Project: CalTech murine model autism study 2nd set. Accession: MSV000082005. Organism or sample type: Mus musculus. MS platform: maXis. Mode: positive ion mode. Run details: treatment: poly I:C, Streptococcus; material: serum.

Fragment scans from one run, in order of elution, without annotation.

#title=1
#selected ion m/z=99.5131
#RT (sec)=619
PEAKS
74.937,0.26
88.004,1.00
92.947,0.27
97.010,0.99
END

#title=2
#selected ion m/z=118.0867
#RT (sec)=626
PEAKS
76.934,0.09
118.087,1.00
END

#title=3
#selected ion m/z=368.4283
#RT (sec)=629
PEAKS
82.944,0.04
86.990,0.06
125.002,0.04
149.136,0.06
154.982,0.04
259.926,0.05
264.273,0.07
265.274,0.04
282.327,0.05
368.430,1.00
END

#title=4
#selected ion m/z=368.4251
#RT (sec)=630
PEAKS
82.947,0.06
184.076,0.17
198.922,0.05
256.099,0.06
264.272,0.17
282.315,0.10
283.254,0.06
283.316,0.07
286.110,0.06
368.427,1.00
END

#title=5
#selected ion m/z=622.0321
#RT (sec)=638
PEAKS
178.121,0.12
284.816,0.14
318.998,0.15
457.003,0.11
515.274,0.17
618.411,0.15
619.358,0.54
619.472,0.14
620.355,0.21
622.033,1.00
END

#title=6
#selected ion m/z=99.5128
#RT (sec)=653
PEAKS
97.010,0.17
97.900,0.11
99.512,1.00
END

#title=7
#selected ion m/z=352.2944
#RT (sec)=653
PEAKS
125.002,0.14
136.009,0.05
182.959,0.05
184.075,1.00
226.931,0.06
264.271,0.61
294.248,0.08
313.045,0.07
343.288,0.10
343.713,0.07
END

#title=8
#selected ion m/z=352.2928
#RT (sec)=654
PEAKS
184.074,1.00
185.076,0.09
193.110,0.08
211.098,0.09
256.256,0.08
264.273,0.78
265.282,0.17
288.236,0.08
343.292,0.10
343.795,0.09
END

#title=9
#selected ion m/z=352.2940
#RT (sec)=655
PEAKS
175.119,0.05
184.074,1.00
211.099,0.06
256.245,0.05
264.270,0.64
265.274,0.10
283.818,0.06
331.303,0.05
343.288,0.18
343.785,0.10
END

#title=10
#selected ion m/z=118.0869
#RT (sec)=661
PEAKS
116.971,0.18
117.961,0.16
117.983,0.08
118.065,0.04
118.086,1.00
118.134,0.02
END

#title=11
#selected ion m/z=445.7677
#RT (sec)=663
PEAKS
86.097,0.44
184.074,1.00
193.011,0.40
215.017,0.87
235.039,0.42
372.714,0.43
382.172,0.40
385.158,0.45
387.161,0.42
443.331,0.62
END

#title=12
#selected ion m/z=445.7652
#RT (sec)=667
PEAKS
86.099,1.00
140.983,0.76
184.075,0.84
189.005,0.58
191.001,0.58
211.021,0.76
382.169,0.65
385.175,0.86
443.301,0.67
443.341,0.81
END

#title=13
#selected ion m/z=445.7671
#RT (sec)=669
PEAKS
86.097,1.00
184.075,0.90
185.010,0.34
185.077,0.37
189.005,0.32
205.017,0.33
211.026,0.52
315.087,0.34
385.171,0.48
443.300,0.34
END

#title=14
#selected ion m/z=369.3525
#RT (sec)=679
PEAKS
135.120,0.10
137.129,0.11
148.115,0.09
161.132,0.16
186.136,0.09
201.166,0.14
203.161,0.10
249.252,0.10
302.807,0.12
369.349,1.00
END

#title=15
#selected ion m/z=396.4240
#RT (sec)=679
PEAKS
85.103,0.04
117.959,0.03
144.139,0.04
184.072,0.03
200.207,0.04
214.219,0.08
226.952,0.03
256.814,0.04
382.746,0.04
396.421,1.00
END

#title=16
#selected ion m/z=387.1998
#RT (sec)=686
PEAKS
135.001,0.20
140.907,0.11
218.921,0.12
248.064,0.18
339.312,0.12
341.150,0.11
341.194,0.15
342.195,0.11
385.257,0.79
387.199,1.00
END

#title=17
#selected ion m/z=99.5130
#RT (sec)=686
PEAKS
88.009,0.88
97.011,0.92
97.511,0.50
99.513,1.00
END

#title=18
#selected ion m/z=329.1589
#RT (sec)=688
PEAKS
80.949,0.11
176.996,0.10
194.868,0.22
222.872,0.08
242.850,0.09
263.889,0.14
281.899,0.19
283.275,0.09
327.018,0.10
329.157,1.00
END

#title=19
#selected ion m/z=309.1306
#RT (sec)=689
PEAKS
80.947,0.23
82.945,0.13
153.059,0.13
158.911,0.14
159.108,0.12
168.982,0.11
193.105,0.11
295.856,0.14
307.193,0.19
309.131,1.00
END

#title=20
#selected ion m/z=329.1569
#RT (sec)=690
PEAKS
82.946,0.12
110.128,0.14
145.067,0.12
235.900,0.14
240.853,0.13
245.879,0.22
283.150,0.19
286.901,0.13
327.217,0.14
329.160,1.00
END

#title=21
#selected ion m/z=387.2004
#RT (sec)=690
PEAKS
82.063,0.08
95.025,0.08
109.107,0.10
162.908,0.10
220.840,0.08
285.025,0.11
310.812,0.08
341.190,0.13
385.244,0.24
387.199,1.00
END

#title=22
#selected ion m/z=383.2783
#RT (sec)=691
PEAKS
80.949,0.11
216.937,0.12
234.978,0.19
240.873,0.11
254.098,0.09
265.016,0.09
338.340,0.23
339.353,0.12
381.216,0.12
383.275,1.00
END

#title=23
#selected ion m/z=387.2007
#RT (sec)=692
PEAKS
80.948,0.16
184.072,0.11
190.979,0.15
333.786,0.11
339.346,0.15
365.994,0.11
385.187,0.18
385.244,0.28
385.337,0.11
387.202,1.00
END

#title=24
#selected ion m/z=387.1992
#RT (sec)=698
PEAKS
80.949,0.08
126.020,0.11
133.032,0.09
184.887,0.17
190.910,0.09
216.928,0.12
280.962,0.09
341.160,0.11
385.258,0.36
387.203,1.00
END

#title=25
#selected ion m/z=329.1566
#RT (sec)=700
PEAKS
158.966,0.09
212.879,0.11
253.908,0.12
260.847,0.10
264.893,0.15
281.896,0.10
283.150,0.16
286.906,0.11
286.936,0.11
329.157,1.00
END

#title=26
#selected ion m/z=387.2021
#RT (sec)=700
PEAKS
114.064,0.12
132.986,0.14
179.969,0.10
260.996,0.12
283.160,0.09
341.188,0.18
342.927,0.10
351.196,0.10
385.256,0.72
387.198,1.00
END

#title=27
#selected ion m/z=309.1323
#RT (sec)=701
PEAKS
80.952,0.19
140.963,0.09
209.002,0.11
232.080,0.08
250.156,0.08
252.992,0.09
289.144,0.10
307.166,0.09
307.214,0.20
309.132,1.00
END

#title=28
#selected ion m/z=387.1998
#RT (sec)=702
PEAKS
80.941,0.11
104.971,0.10
184.894,0.17
184.979,0.13
328.817,0.14
339.314,0.16
341.196,0.18
385.252,0.68
385.290,0.23
387.205,1.00
END

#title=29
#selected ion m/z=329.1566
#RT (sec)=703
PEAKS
230.889,0.10
245.881,0.24
263.891,0.21
281.894,0.11
282.894,0.10
283.146,0.13
284.816,0.28
286.088,0.13
288.902,0.12
329.159,1.00
END

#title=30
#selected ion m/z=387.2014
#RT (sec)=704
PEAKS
80.947,0.14
82.945,0.10
115.965,0.11
180.872,0.08
218.922,0.07
317.075,0.07
341.191,0.07
385.068,0.08
385.259,0.25
387.200,1.00
END

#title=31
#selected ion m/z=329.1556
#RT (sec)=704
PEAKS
179.149,0.10
230.890,0.18
239.866,0.10
262.903,0.10
263.891,0.22
264.889,0.18
280.914,0.21
283.151,0.09
327.255,0.10
329.159,1.00
END

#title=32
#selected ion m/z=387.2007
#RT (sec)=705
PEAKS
80.949,0.11
98.101,0.05
161.979,0.05
180.083,0.05
204.012,0.07
283.155,0.11
333.145,0.06
385.256,0.36
385.294,0.13
387.198,1.00
END

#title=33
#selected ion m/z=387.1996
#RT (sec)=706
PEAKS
80.947,0.54
162.019,0.15
219.089,0.18
255.913,0.10
341.196,0.11
346.796,0.15
353.840,0.20
385.261,0.68
385.309,0.11
387.199,1.00
END

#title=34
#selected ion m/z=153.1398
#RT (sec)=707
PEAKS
110.067,0.06
113.109,0.09
125.069,0.09
135.923,0.11
153.140,1.00
END

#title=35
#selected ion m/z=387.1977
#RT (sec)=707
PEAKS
80.949,0.29
334.827,0.08
337.207,0.08
341.194,0.08
344.770,0.09
362.820,0.12
384.919,0.10
385.220,0.22
385.253,0.39
387.198,1.00
END

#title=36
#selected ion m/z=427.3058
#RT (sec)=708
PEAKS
138.908,0.12
142.977,0.08
182.863,0.08
256.825,0.09
256.875,0.08
303.820,0.09
385.181,0.08
386.984,0.10
425.229,0.14
427.301,1.00
END

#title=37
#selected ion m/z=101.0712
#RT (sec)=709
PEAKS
98.008,0.11
101.071,1.00
END

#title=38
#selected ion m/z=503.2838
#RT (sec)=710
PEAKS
129.099,0.07
180.119,0.06
182.888,0.06
276.805,0.06
284.820,0.14
356.914,0.06
405.144,0.09
488.992,0.08
501.324,0.13
503.283,1.00
END

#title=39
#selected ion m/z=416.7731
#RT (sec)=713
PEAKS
80.948,1.00
176.062,0.14
184.888,0.24
190.900,0.22
190.966,0.17
208.913,0.23
262.185,0.13
308.289,0.12
369.230,0.14
415.234,0.15
END

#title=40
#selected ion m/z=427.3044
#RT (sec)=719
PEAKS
90.971,0.09
140.899,0.07
144.928,0.06
208.914,0.06
216.931,0.07
244.867,0.08
372.943,0.09
425.285,0.08
425.455,0.15
427.303,1.00
END

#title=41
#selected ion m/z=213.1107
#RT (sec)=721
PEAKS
130.087,0.11
170.190,0.14
188.961,0.13
196.129,0.09
213.113,1.00
END

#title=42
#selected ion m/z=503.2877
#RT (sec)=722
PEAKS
218.885,0.08
242.857,0.08
286.808,0.08
457.276,0.11
480.249,0.06
501.001,0.07
501.310,0.09
501.348,0.08
501.386,0.07
503.283,1.00
END

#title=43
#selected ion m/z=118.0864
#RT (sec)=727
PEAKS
94.944,0.03
118.086,1.00
END

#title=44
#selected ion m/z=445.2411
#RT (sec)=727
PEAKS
112.084,0.09
157.987,0.08
231.227,0.10
244.970,0.08
371.095,0.08
391.281,0.11
399.232,0.14
400.736,0.12
443.330,0.28
445.243,1.00
END

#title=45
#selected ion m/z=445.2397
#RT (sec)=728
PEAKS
126.002,0.05
153.022,0.07
220.184,0.05
284.118,0.05
322.985,0.05
359.207,0.06
398.851,0.05
399.239,0.07
443.348,0.13
445.241,1.00
END

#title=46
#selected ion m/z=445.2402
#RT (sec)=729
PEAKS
109.973,0.07
161.968,0.09
276.989,0.07
403.972,0.06
408.835,0.06
411.231,0.07
423.285,0.06
443.296,0.13
443.333,0.17
445.241,1.00
END

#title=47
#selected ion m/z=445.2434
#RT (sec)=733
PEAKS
184.080,0.07
200.896,0.07
203.006,0.07
243.054,0.07
283.144,0.06
299.064,0.05
399.233,0.08
411.811,0.06
443.332,0.17
445.239,1.00
END

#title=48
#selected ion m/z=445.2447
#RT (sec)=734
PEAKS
95.085,0.07
181.017,0.09
197.012,0.07
216.925,0.10
277.183,0.09
374.783,0.07
399.239,0.15
443.304,0.22
443.334,0.18
445.241,1.00
END

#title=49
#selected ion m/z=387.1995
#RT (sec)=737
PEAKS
80.945,0.14
155.046,0.06
184.893,0.06
189.020,0.06
269.112,0.08
283.138,0.06
341.194,0.08
357.800,0.06
385.254,0.36
387.200,1.00
END

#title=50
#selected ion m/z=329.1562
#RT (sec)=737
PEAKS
82.943,0.15
90.977,0.21
240.883,0.10
247.878,0.11
253.916,0.11
263.895,0.25
281.902,0.23
286.909,0.16
307.966,0.10
329.157,1.00
END

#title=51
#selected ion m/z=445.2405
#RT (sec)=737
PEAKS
80.947,0.10
90.980,0.11
208.894,0.12
237.086,0.07
276.821,0.07
284.814,0.08
399.235,0.11
443.271,0.07
443.340,0.26
445.239,1.00
END

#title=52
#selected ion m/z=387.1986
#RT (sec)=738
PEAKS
143.002,0.08
158.967,0.05
179.078,0.10
184.892,0.11
190.902,0.14
196.127,0.08
278.025,0.06
333.882,0.07
385.261,0.22
387.199,1.00
END

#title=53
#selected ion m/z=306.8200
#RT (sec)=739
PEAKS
80.949,1.00
82.945,0.34
90.978,0.26
107.965,0.12
138.905,0.19
140.069,0.17
189.056,0.12
211.906,0.11
304.976,0.17
305.169,0.35
END

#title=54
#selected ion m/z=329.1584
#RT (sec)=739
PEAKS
80.949,0.21
90.978,0.16
240.874,0.16
243.149,0.12
245.883,0.13
258.885,0.12
263.899,0.16
283.152,0.13
287.912,0.12
329.157,1.00
END

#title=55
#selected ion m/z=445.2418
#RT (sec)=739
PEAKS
80.946,0.13
107.969,0.06
145.988,0.05
158.967,0.05
198.984,0.04
342.779,0.06
360.154,0.05
443.311,0.17
443.330,0.23
445.246,1.00
END

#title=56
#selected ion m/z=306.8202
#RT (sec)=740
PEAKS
80.948,1.00
87.044,0.10
90.975,0.13
101.064,0.09
138.911,0.22
140.903,0.12
180.988,0.10
281.904,0.10
305.091,0.09
305.141,0.24
END

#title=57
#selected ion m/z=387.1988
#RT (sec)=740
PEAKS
80.947,0.32
184.891,0.12
220.863,0.08
251.908,0.07
269.000,0.07
284.811,0.08
341.194,0.08
353.834,0.09
385.256,0.77
387.199,1.00
END

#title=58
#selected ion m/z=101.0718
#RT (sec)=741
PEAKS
91.513,0.04
101.071,1.00
END

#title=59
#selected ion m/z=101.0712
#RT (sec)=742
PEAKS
89.002,0.11
101.072,1.00
END

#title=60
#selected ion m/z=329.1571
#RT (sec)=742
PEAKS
80.947,0.12
195.828,0.11
235.897,0.09
252.912,0.09
262.901,0.13
263.892,0.12
281.898,0.19
302.192,0.09
306.858,0.09
329.162,1.00
END
